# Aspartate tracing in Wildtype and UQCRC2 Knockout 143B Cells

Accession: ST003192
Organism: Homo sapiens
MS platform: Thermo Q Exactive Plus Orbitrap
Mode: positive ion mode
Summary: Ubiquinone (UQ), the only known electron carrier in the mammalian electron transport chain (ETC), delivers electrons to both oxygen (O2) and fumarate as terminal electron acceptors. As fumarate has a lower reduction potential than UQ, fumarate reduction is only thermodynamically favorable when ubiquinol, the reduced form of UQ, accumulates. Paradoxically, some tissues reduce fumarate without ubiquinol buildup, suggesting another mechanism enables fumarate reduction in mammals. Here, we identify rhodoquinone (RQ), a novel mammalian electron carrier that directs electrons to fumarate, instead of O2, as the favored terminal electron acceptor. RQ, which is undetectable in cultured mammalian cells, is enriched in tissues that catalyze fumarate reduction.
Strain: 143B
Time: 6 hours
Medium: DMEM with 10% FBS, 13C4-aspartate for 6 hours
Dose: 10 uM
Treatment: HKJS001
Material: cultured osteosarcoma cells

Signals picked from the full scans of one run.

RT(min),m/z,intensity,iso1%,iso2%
8.22,248.035,5.4e5,-,-
8.24,171.149,7.3e6,-,-
8.24,123.055,3.5e6,-,-
8.24,101.071,1.4e6,-,-
8.24,348.070,6.9e5,-,-
8.24,147.068,4.8e5,-,-
8.24,230.096,3.5e5,-,-
8.26,83.061,5.9e5,-,-
8.26,332.561,5.2e5,40,-
8.26,343.164,5.1e5,-,-
8.26,542.068,3.4e5,-,-
8.29,664.116,3.8e6,-,-
8.29,113.108,1.3e6,-,-
8.31,147.076,1.9e8,-,-
8.31,130.044,1.1e6,-,-
8.31,191.040,3.2e5,-,-
8.34,84.045,4.3e7,-,-
8.34,88.076,7.3e6,-,-
8.34,315.114,7.6e5,24,15
8.34,185.032,4.8e5,-,-
8.34,170.061,2.5e5,-,-
8.36,147.072,1.5e6,-,-
8.36,151.048,9.7e5,-,-
8.36,152.032,5.5e5,-,-
8.36,130.039,2.9e5,-,-
8.36,130.034,2.9e5,-,-
8.36,130.063,2.5e5,-,-
8.38,80.050,4.8e5,-,-
8.38,79.042,3.6e5,-,-
8.38,358.164,3.1e5,-,-
8.38,349.065,2.8e5,-,-
8.41,131.053,1.4e7,2,1
8.41,169.058,3.6e6,-,-
8.41,84.047,3.9e5,-,-
8.41,120.066,3.2e5,-,-
8.41,112.112,3.0e5,-,-
8.41,146.093,2.8e5,-,-
8.43,147.076,2.5e8,6,1
8.43,130.050,2.5e8,5,1
8.43,101.071,6.0e6,4,-
8.43,148.073,2.2e6,6,-
8.43,100.112,1.5e6,-,-
8.43,171.076,1.1e6,-,-
8.43,215.154,6.1e5,-,-
8.43,144.982,5.0e5,-,-
8.45,84.045,5.2e7,5,-
8.45,148.080,1.3e7,11,1
8.45,85.048,2.6e6,6,-
8.45,85.029,4.2e5,-,-
8.45,112.040,3.3e5,-,-
8.45,293.145,2.6e5,-,-
8.45,294.060,2.6e5,-,-
8.48,130.045,1.7e6,-,-
8.48,130.046,1.4e6,-,-
8.48,365.105,2.7e5,-,-
8.50,119.086,5.7e5,-,-
8.50,84.048,3.6e5,-,-
8.53,131.053,1.0e7,-,-
8.53,361.182,5.2e5,23,-
8.55,171.149,7.6e6,-,-
8.55,130.159,1.9e6,-,-
8.55,146.165,8.4e5,-,-
8.55,110.027,6.0e5,-,-
8.55,90.055,5.5e5,-,-
8.55,215.154,3.5e5,-,-
8.60,88.076,8.2e6,-,-
8.60,74.097,8.2e6,-,-
8.60,126.022,6.0e6,2,5
8.60,190.071,2.2e6,9,-
8.60,100.112,1.6e6,-,-
8.60,113.107,1.4e6,-,-
8.60,330.073,1.1e6,11,-
8.60,346.046,3.2e5,-,-
8.62,399.144,3.0e6,16,5
8.62,149.023,1.3e6,-,-
8.62,172.060,7.0e5,-,-
8.65,118.086,1.5e6,-,-
8.65,90.055,8.0e5,-,-
8.65,311.100,7.3e5,-,-
8.65,104.071,5.8e5,-,-
8.65,250.093,3.0e5,-,-
8.65,615.174,2.7e5,43,-
8.67,308.091,3.7e7,10,4
8.67,125.000,2.4e6,-,-
8.67,86.097,1.9e6,-,-
8.67,179.048,1.2e6,-,-
8.67,233.059,4.2e5,-,-
8.69,491.156,1.1e6,20,-
8.72,98.984,3.1e6,-,-
8.74,184.048,4.5e5,-,-
8.74,513.139,3.9e5,-,-
8.74,184.029,2.5e5,-,-
8.76,104.107,1.6e6,-,-
8.76,184.054,1.3e6,-,-
8.76,184.089,1.1e6,-,-
8.76,184.094,7.4e5,-,-
8.76,367.157,4.7e5,-,-
8.76,582.209,2.9e5,-,-
8.79,578.226,4.0e5,-,-
8.81,184.073,8.6e8,5,1
